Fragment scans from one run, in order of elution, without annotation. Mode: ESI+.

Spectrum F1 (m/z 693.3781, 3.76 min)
59.0637;70 | 301.1411;95 | 302.1487;153 | 303.1459;57 | 360.2896;46 | 413.2686;145 | 414.2701;258 | 415.2744;267 | 467.1413;72 | 523.2041;84 | 579.2658;105 | 579.2906;40 | 635.3256;787 | 640.3077;32 | 640.3452;38 | 652.3367;50 | 652.3751;107 | 652.4187;53 | 652.4557;33 | 652.4834;35 | 657.3093;999 | 657.4527;168 | 657.5124;92 | 657.5554;58 | 657.5885;36

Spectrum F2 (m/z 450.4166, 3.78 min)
59.0635;999 | 60.0662;116 | 60.0832;66 | 301.1425;540 | 347.3158;71 | 395.2685;105 | 395.3899;397 | 412.2918;156 | 412.4070;81

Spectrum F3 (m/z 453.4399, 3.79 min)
59.0628;64 | 301.1416;370 | 347.3115;75 | 395.2626;87 | 395.3904;368 | 412.2857;72 | 412.4139;42 | 433.3904;41 | 450.3422;999 | 450.3914;64 | 450.4216;72 | 453.4423;43

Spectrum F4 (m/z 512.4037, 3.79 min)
133.0824;111 | 177.0919;226 | 239.1591;46 | 301.1442;350 | 327.1960;154 | 327.2176;63 | 347.3136;62 | 395.2533;51 | 395.2856;72 | 395.3121;56 | 395.3881;414 | 403.3423;45 | 412.2846;98 | 412.2998;50 | 430.2338;57 | 433.3836;45 | 436.3704;58 | 450.3428;999 | 450.4114;41 | 453.1635;74 | 453.2775;70 | 453.3081;44 | 453.3419;56 | 453.3656;93 | 453.3930;119 | 453.4357;110 | 477.3393;52 | 512.4067;360

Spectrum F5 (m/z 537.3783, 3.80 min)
129.0548;167 | 147.0667;107 | 177.0932;238 | 239.1434;61 | 239.2347;62 | 271.1484;67 | 301.1393;248 | 327.1982;324 | 347.3123;83 | 385.2949;679 | 395.3895;219 | 403.3073;613 | 412.2912;103 | 435.3619;58 | 450.3431;693 | 450.4146;69 | 453.1625;78 | 453.3092;58 | 453.3444;113 | 453.3914;107 | 453.4447;93 | 477.3647;86 | 495.3950;100 | 512.3465;349 | 512.4115;999 | 512.4567;101 | 519.3583;69 | 537.3794;504

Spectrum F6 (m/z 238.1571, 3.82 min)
59.0512;181 | 84.0827;269 | 87.0469;121 | 88.1119;63 | 112.0511;69 | 122.0631;65 | 127.0893;109 | 137.0359;87 | 137.0640;81 | 154.0613;178 | 154.0954;183 | 155.0464;64 | 155.0825;186 | 155.1176;98 | 165.0869;88 | 169.8942;46 | 179.0799;63 | 180.0997;58 | 193.1535;129 | 195.1153;71 | 196.1089;242 | 196.1436;353 | 196.9168;138 | 203.0979;73 | 210.1590;46 | 221.1468;708 | 221.1763;56 | 238.1531;999

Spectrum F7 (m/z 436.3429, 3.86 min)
149.0230;70 | 319.3035;32 | 336.1332;39 | 336.3235;63 | 385.2975;313 | 391.2855;51 | 402.3228;999 | 419.3734;51 | 436.3398;142

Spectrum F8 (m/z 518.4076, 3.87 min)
149.0212;36 | 159.0642;337 | 189.1081;39 | 245.1404;77 | 313.2716;75 | 336.2062;30 | 381.3040;193 | 385.2923;285 | 385.3253;43 | 391.2881;61 | 402.3241;999 | 402.4042;44 | 419.3636;40 | 436.2866;83 | 436.3465;243 | 436.3854;32 | 441.3231;126 | 483.3724;244 | 501.3708;31

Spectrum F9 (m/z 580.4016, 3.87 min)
119.0860;863 | 133.0648;37 | 159.0659;122 | 245.1441;36 | 301.1402;288 | 302.1441;274 | 313.2704;79 | 381.3016;215 | 385.2899;116 | 391.2820;34 | 402.3210;397 | 429.3006;161 | 436.3292;34 | 436.3474;86 | 441.3170;73 | 443.2780;56 | 461.2910;39 | 483.3671;272 | 501.3598;36 | 518.2984;32 | 518.3843;260 | 518.4433;56 | 563.3701;999 | 580.3978;679

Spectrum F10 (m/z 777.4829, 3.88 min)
119.0850;32 | 163.1113;93 | 179.1058;140 | 217.1577;62 | 219.1735;660 | 301.1407;228 | 302.1447;217 | 381.2955;78 | 385.2926;31 | 402.3220;195 | 429.3008;116 | 436.3398;72 | 441.3183;44 | 443.2835;65 | 468.2060;34 | 483.3708;130 | 518.3799;52 | 524.2735;214 | 563.3715;999 | 580.2952;63 | 580.3981;647 | 592.2619;70 | 630.3236;58 | 648.3305;372 | 704.3932;96 | 742.4350;38 | 777.4843;594

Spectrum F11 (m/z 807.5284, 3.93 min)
149.0240;180 | 167.0329;58 | 205.0866;78 | 219.1746;157 | 279.1609;351 | 312.3275;182 | 391.2847;999 | 650.4805;79 | 686.4596;88 | 686.5125;91 | 686.5704;31 | 807.5282;746

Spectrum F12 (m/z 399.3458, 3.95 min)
88.1140;70 | 175.0146;35 | 199.0748;45 | 299.1642;63 | 301.1423;338 | 383.2538;30 | 383.3322;999

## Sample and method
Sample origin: Mus musculus
Sex: male
Time: 1 year old
Method: QTOF positive mode
Genotype: ABCA1/ABCG1 double knockout, RPE specific (Tyrosinase Cre)
Material: retinal tissue
Dataset: Metabolomics Workbench ST000681 - GNPS - Retinal tissue knockout to study efflux of cholesterol (AGCA1/G1 double KO - TY and LysM cre)
Repository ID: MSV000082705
